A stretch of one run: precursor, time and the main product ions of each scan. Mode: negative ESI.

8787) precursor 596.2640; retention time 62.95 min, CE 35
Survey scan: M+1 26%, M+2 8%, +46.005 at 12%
+, ≤ 5 %: [179.0235	210.1440	291.1319	305.9575]
++, 5–30 %: [323.2857	435.3628	546.3661	578.2480]
+++, > 30 %: [254.0743	272.1044	564.2957]

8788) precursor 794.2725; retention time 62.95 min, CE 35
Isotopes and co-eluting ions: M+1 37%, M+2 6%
+, ≤ 5 %: [332.2346	341.1029	491.9828	726.4254	749.5438]
++, 5–30 %: [323.1200	375.2914	378.1761	383.0989	395.1528	417.2149	418.4297	441.3426	444.2380	452.3954	460.3195	470.3034	472.3420	487.4359	502.3864	505.0944	506.4014	580.1723	633.4610	667.4904	734.4224	751.6143	760.3596	773.2881]
+++, > 30 %: [486.2476	504.1645	536.1898	752.4601	762.4969	777.4116	778.3506]

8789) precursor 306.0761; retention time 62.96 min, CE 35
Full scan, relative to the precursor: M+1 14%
+, ≤ 5 %: [210.0818	213.1129	263.1304]
++, 5–30 %: [128.0129	143.0051	159.9215	177.0009	179.0338	287.3328	291.1406]
+++, > 30 %: [254.1272	272.1850	288.1902]

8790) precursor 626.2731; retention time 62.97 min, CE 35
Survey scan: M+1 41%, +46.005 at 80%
+, ≤ 5 %: [210.2384	321.2977	481.5078	497.2962	576.4306	581.6667	616.7907]
++, 5–30 %: [254.1928	272.2310	563.1981	608.1740]
+++, > 30 %: [353.2216	594.2521]

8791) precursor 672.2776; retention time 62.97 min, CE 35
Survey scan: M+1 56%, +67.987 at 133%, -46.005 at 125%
+, ≤ 5 %: [255.2189	287.2538	289.2024	306.1553	407.4415	424.2301	440.4143	443.2435	470.2050	494.4557	573.3460	575.9866	576.7805	584.4182	586.3163	595.0020	626.6483	636.3459	653.9022	657.4694]
++, 5–30 %: [262.1470	423.2219	496.3831	590.3874	592.5645	608.3693	628.5789]
+++, > 30 %: [369.3079]

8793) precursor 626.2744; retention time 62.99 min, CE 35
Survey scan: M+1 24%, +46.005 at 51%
+, ≤ 5 %: [497.1356	579.4055]
++, 5–30 %: [254.1130	272.0735	563.1764	594.3997	608.2317]
+++, > 30 %: [353.2586]

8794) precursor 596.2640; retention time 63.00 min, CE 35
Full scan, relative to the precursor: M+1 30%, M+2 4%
+, ≤ 5 %: [324.3176	467.3206]
++, 5–30 %: [179.0430	210.0956	255.0768	273.1544	323.1956	435.2980	436.1137	546.2557	547.4079	578.2980	579.3503]
+++, > 30 %: [254.0600	272.1373	564.2925	565.4028]

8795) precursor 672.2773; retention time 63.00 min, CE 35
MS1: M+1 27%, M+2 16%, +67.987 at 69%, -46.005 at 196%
+, ≤ 5 %: [424.2526	532.4036	536.2614	576.5924	584.6309	625.7595	638.3864	649.8732]
++, 5–30 %: [287.1851	289.3013	496.2847	590.1433	590.7501	592.4822	608.4642	628.4094	654.0542]
+++, > 30 %: [369.2698]

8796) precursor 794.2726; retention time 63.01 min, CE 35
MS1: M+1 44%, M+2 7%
+, ≤ 5 %: [254.1633	323.2119	383.2350	435.2046	442.3023	453.1182	458.2743	488.1892	546.2878	594.2960	698.3063	716.5298	735.3092	751.3008	774.4370]
++, 5–30 %: [272.1218	341.0553	375.2648	408.4048	409.2812	417.2453	452.2820	470.3872	506.2393	536.3107	608.6096	667.4463	734.3668	744.4100	760.4647	762.3560	777.3154]
+++, > 30 %: [486.3052	504.3025	752.3644	778.2964]

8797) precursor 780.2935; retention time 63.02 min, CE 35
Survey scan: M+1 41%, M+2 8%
++, 5–30 %: [255.2245	323.1876	341.1234	357.1045	365.3233	399.1614	408.2269	424.2921	425.2577	442.3366	443.1812	444.3141	452.2164	470.4581	550.3185	618.4555	652.2116	686.5361	703.3625	704.4108	729.3839	737.3229	764.9968]
+++, > 30 %: [254.1329	486.2247	487.1141	488.0848	504.2328	505.3117	506.3555	730.1633	738.3886	747.3491	748.3549	763.3665	764.2867]

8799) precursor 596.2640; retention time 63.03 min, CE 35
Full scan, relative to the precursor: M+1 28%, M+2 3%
+, ≤ 5 %: [178.9979	324.3160	436.4116	467.3928]
++, 5–30 %: [210.1438	255.1209	273.1750	323.3316	435.3090	546.3387	547.2048	578.3555	579.3159]
+++, > 30 %: [254.1724	272.1132	564.3013	565.3896]

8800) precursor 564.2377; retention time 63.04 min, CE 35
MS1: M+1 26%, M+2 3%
+, ≤ 5 %: [177.1634	218.0520	253.0392	255.0437	276.3264	288.0142	291.1164	337.0635	345.3459	384.9147	413.3451	432.2958	433.3713	436.3409	513.2949	519.0593	520.1436	536.4062	550.5037]
++, 5–30 %: [254.2651	269.1325	270.0832	272.1897	273.1023	289.1392	469.4880	503.3610	521.3685]
+++, > 30 %: [306.1067	307.1943	547.1868]

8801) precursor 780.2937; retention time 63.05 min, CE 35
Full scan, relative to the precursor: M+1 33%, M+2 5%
++, 5–30 %: [254.1530	323.0745	384.2311	417.2779	418.4677	419.3824	434.0547	442.1791	443.2391	444.2386	452.1501	453.2459	470.1693	488.3560	531.1176	532.3276	549.3675	617.9147	619.4575	652.3539	653.2721	703.5953	704.5067	719.4263	729.4360	730.3801]
+++, > 30 %: [486.3123	487.2457	504.2581	505.2367	506.2110	737.4182	738.4894	747.4062	763.2747	764.2505]

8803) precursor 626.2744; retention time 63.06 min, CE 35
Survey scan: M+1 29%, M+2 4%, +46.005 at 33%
+, ≤ 5 %: [255.1954	273.1707	497.4142	564.4230]
++, 5–30 %: [254.0942	354.2375	594.3298	595.3201	608.2855	609.2634]
+++, > 30 %: [272.1058	353.2972]

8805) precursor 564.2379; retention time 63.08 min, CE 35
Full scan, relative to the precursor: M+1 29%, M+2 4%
+, ≤ 5 %: [171.1232	178.9926	254.2805	269.1418	269.9343	327.2461	410.4690	432.0767	433.2845	459.1971	463.7804	477.6837	485.4033	491.0061	505.3085	519.6304]
++, 5–30 %: [271.1594	272.1296	273.0450	288.1080	337.3904	469.3769	479.4971	503.1975	521.2722	547.2582]
+++, > 30 %: [306.0927	307.1274]

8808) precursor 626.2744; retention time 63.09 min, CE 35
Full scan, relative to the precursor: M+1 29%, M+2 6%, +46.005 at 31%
+, ≤ 5 %: [255.1670	273.2614	497.2034]
++, 5–30 %: [254.1604	354.2719	594.1751	608.1985	609.3674]
+++, > 30 %: [272.1002	353.2870]

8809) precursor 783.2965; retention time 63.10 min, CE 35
++, 5–30 %: [254.2176	255.2005	342.1906	346.2830	347.2552	373.1826	375.3071	379.2051	417.2519	442.2683	444.2504	452.7360	460.2005	471.2656	486.2673	487.3060	488.2466	489.1005	504.3078	505.2761	507.1221	539.2820	609.7648	653.5131	654.4318	665.7487	703.5894	721.5429	731.4892	749.7409]
+++, > 30 %: [506.3576	738.3954	739.4155	747.5471	765.0289	765.6946]

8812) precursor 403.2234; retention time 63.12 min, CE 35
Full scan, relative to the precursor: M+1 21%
+, ≤ 5 %: [144.0216	268.8391	343.1969]
++, 5–30 %: [124.0629	150.0210	161.2099	162.1132	167.1537	188.1615	190.0353	191.1405	247.3055	249.1581	257.0946	258.2626	274.1771	276.3377	288.2613	300.2029	316.2126	317.3136	324.1331	339.0170	342.3750	357.2492	367.2168	371.3008]
+++, > 30 %: [119.9361	205.2004	207.1796	231.1108	256.1266	273.1984	341.3846	359.3600	385.3457]

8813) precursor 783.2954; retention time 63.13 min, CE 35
++, 5–30 %: [254.2248	255.1620	324.1117	347.2554	377.2115	417.4202	419.2524	426.2202	443.3658	444.1281	472.2128	487.1925	488.2534	489.1512	504.1848	505.2992	507.2608	538.3716	539.1837	551.2944	605.4557	619.4496	620.3782	653.3057	685.4194	709.4785	711.6619	730.6719	731.3755	738.4355	747.3328	749.4269	764.4158]
+++, > 30 %: [506.1625	739.4971	765.3762]

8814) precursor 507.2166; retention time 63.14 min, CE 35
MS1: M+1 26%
+, ≤ 5 %: [295.1101	301.9435	341.3374	345.9870	362.1805	386.2026	422.3432	456.2680	478.4055	488.4533	493.8874]
++, 5–30 %: [171.0710	197.2009	214.9778	227.0793	231.0273	291.2619	306.0365	310.0840	317.1722	343.3842	345.0443	387.1456	428.4823	430.5170	448.8114	461.5345	462.4613	463.7106	470.4453	480.1779	481.4553	487.6840	490.3440]
+++, > 30 %: [249.0865	250.1927]

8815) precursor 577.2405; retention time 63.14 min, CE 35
++, 5–30 %: [222.8534	254.2150	271.0688	273.1196	274.9126	277.1688	288.0696	306.1115	321.2184	351.3069	372.8897	398.4323	401.0226	403.2050	450.2167	461.1396	468.2993	481.5177	487.3099	498.4057	515.3228	517.4562	524.8535	533.3409	542.2380	543.4103	549.4155	558.3298]
+++, > 30 %: [178.9216	255.2049	272.0884	369.2501	426.3518	427.3912	499.3817	559.3301]

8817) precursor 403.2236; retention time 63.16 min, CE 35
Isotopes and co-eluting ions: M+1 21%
+, ≤ 5 %: [169.1167	190.0648	233.1633	299.0130]
++, 5–30 %: [148.0167	150.0497	162.0304	167.1630	187.0283	188.0595	191.1138	245.2383	247.1856	249.2045	257.2326	258.2563	274.2594	288.1983	298.2301	300.1959	316.2115	317.1967	339.3836	341.2716	342.2373	357.2583	367.2698]
+++, > 30 %: [119.9413	205.1122	207.1112	231.1135	256.1859	273.2387	324.3972	359.3804	385.2867]

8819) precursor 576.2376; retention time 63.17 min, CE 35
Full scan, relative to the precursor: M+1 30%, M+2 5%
++, 5–30 %: [169.9919	170.9467	179.1535	222.8143	232.1932	255.1407	289.0960	304.1298	312.1425	320.2687	321.3824	322.2788	336.2243	347.2410	373.3026	379.4208	381.2129	403.4247	447.1974	484.1909	507.4733	515.3666	524.6807	525.6546	542.4682	558.1482]
+++, > 30 %: [254.2439	272.1886	273.1037	369.2055	426.3872	448.3991	499.4496	531.4371	533.1356	559.3314]

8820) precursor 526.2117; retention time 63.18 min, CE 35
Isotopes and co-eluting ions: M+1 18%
+, ≤ 5 %: [358.2346	376.6966	440.0241	465.0908	482.4090	490.5804]
++, 5–30 %: [168.0183	214.0566	480.2347	517.4835]
+++, > 30 %: [196.1092	508.2438]

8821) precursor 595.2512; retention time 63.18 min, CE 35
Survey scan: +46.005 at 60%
+, ≤ 5 %: [198.1993	283.1661	291.1682	326.8547	361.9095	431.1230	466.5064	474.9048	484.3627	491.5560	496.8494	501.3342	520.4091	533.5147	549.5816	551.5576	559.3890	578.0446]
++, 5–30 %: [178.8594	210.1132	253.0821	254.8656	273.1197	323.3529	355.3112	433.1341	465.2638	499.4703	531.1079	563.0991]
+++, > 30 %: [254.0876	272.1237	321.2551	322.2070	576.2574	577.3329]

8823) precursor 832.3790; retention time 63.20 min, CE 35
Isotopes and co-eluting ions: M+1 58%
+, ≤ 5 %: [238.2330	357.3614	410.3764	428.3616	434.3245	436.2649	488.4769	530.2938	557.0539	564.2825	573.6834	703.4163	772.4363	774.4235	788.3829]
++, 5–30 %: [256.0841	325.0946	343.2982	359.1367	392.4836	506.2509	574.3815	814.4083]
+++, > 30 %: [454.2996	472.2871]

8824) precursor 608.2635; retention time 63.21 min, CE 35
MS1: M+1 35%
+, ≤ 5 %: [234.2075	286.2062	329.9865	480.6968	499.2099	506.2797	510.5666	512.2444	535.3509	546.2262	575.7744]
++, 5–30 %: [298.1998	306.1033	316.2704	348.2596	562.3524	588.3174	590.2917]
+++, > 30 %: [350.1956]

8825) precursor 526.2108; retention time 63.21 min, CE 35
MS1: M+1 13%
+, ≤ 5 %: [167.9957	375.0606	407.4446	438.6670	464.2654	490.3467	507.1581]
++, 5–30 %: [214.0689	480.5486]
+++, > 30 %: [196.0809	508.1411]

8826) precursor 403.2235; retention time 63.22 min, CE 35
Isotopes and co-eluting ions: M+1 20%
++, 5–30 %: [121.0537	150.0976	167.1928	232.1147	247.1750	248.2076	249.1747	250.2120	258.1841	259.2228	275.2343	276.2654	316.2308	317.3301	324.3389	325.2480	340.8124	341.6900	343.3018]
+++, > 30 %: [119.9594	162.1118	191.1198	205.1555	206.1784	207.0914	208.0805	231.1555	256.2646	257.2125	273.2239	274.2251	342.3325	359.4045	360.2694	385.3012	386.3340]

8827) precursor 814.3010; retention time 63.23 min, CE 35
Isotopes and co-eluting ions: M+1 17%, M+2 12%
+, ≤ 5 %: [262.0758	341.2561	373.1052	375.3572	426.4117	440.3372	442.1069	446.2675	460.2599	485.5271	502.0966	595.7744	626.4521	644.1237	667.2919	685.4210	762.1772	770.2259	778.1468	779.7038]
++, 5–30 %: [360.2083	407.3643	452.3006	470.2850	486.2917	518.1960	538.3890	619.9354	662.1505	752.3197]
+++, > 30 %: [504.1768	536.1977	796.3038]

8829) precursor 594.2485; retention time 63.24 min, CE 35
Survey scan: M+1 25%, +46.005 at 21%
+, ≤ 5 %: [171.1914	179.1718	236.0883	265.2532	289.3022	304.2635	306.2639	382.3398	518.4842	549.4955	550.4069	559.3366	562.4063	564.5275	567.8797	573.2233]
++, 5–30 %: [210.1300	465.1810	534.3665	571.4958	575.6371]
+++, > 30 %: [254.0457	272.0832	321.1788	576.2396]

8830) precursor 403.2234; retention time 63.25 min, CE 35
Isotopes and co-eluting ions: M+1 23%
++, 5–30 %: [121.0445	149.9901	162.1489	167.0312	188.0543	192.1215	206.1512	208.0167	232.2606	234.1686	245.3069	247.2584	258.1725	276.2594	288.2728	300.3411	317.3908	325.3199	341.2609	367.4530]
+++, > 30 %: [120.0638	191.1074	205.1486	207.1392	231.0701	249.0930	256.1737	257.1906	273.2823	274.3027	324.2291	342.2815	359.2832	360.2969	385.3380	386.3224]

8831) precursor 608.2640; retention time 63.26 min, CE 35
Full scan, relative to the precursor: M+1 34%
+, ≤ 5 %: [172.1771	254.1236	280.3234	512.2387	548.1500	572.0856	588.3782]
++, 5–30 %: [298.2289	306.1857	316.1694	332.1843	590.3875]
+++, > 30 %: [350.2144]

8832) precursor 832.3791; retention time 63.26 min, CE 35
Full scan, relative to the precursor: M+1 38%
+, ≤ 5 %: [366.3904	392.2277	410.1987	436.1480	488.3549	640.5301	813.8663]
++, 5–30 %: [256.1376	325.1945	343.2705	359.3477	506.2646	814.5031]
+++, > 30 %: [454.3266	472.2250]

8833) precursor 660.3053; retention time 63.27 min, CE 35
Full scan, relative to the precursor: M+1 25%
+, ≤ 5 %: [272.0480	288.1126	642.3592]
++, 5–30 %: [254.2069]
+++, > 30 %: [306.1901]

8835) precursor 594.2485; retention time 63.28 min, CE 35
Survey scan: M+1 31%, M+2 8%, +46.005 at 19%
+, ≤ 5 %: [210.0988	355.2535	515.2321	532.5801	548.4643	549.2571	550.3176	562.3541]
++, 5–30 %: [179.1270	465.3698	534.2197]
+++, > 30 %: [254.1751	272.1093	321.3189	576.2680]

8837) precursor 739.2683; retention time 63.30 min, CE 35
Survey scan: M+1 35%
+, ≤ 5 %: [256.9841	291.0970	360.1484	378.4313	411.8815	515.3474	523.0521	592.1109	610.2672	677.3012	679.5101	687.3257]
++, 5–30 %: [230.9623	325.1415	350.9719	359.2557	369.2272	385.2706	429.2527	489.2009	695.3157	705.4267]
+++, > 30 %: [403.2197	447.1400	721.3580]

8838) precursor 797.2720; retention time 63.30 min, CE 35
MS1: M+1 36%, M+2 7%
+, ≤ 5 %: [291.1654	306.0544	323.2169	384.3110	409.1879	430.3772	452.4097	461.3361	506.2200	521.3990	545.4798	633.4007	641.9272	676.4348	735.5195	744.3768	745.3695	752.4211	762.5123]
++, 5–30 %: [254.1411	375.2114	391.2346	418.1522	425.3882	443.3427	453.3183	471.1714	486.0980	504.2646	539.2798	667.4784	763.3568	778.3051]
+++, > 30 %: [487.1882	505.2289	779.2625]

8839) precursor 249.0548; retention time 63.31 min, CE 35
++, 5–30 %: [119.9513	215.1237]
+++, > 30 %: [128.0239	231.0646]

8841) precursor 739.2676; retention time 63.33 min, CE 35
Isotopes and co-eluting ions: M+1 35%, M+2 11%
+, ≤ 5 %: [212.9256	240.2131	257.2796	274.0482	351.3079	378.2447	395.2385	591.8580	661.2944	687.5331	720.3290]
++, 5–30 %: [231.0759	291.2435	325.2301	359.1479	360.1019	369.2706	385.1655	413.3540	429.1852	489.1786	523.1190	610.2559	695.2888	705.2253]
+++, > 30 %: [403.2407	447.2616	721.2634]

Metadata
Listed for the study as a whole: Petroselinum crispum, blank sample
Acquired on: LTQ-FT (Thermo Fisher Scientific)
Sample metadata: organism: Petroselinum crispum; cultivar: Paramount; tissue: root; treatment: cultivation shelf grown
Data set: LC-MS analysis of parsley
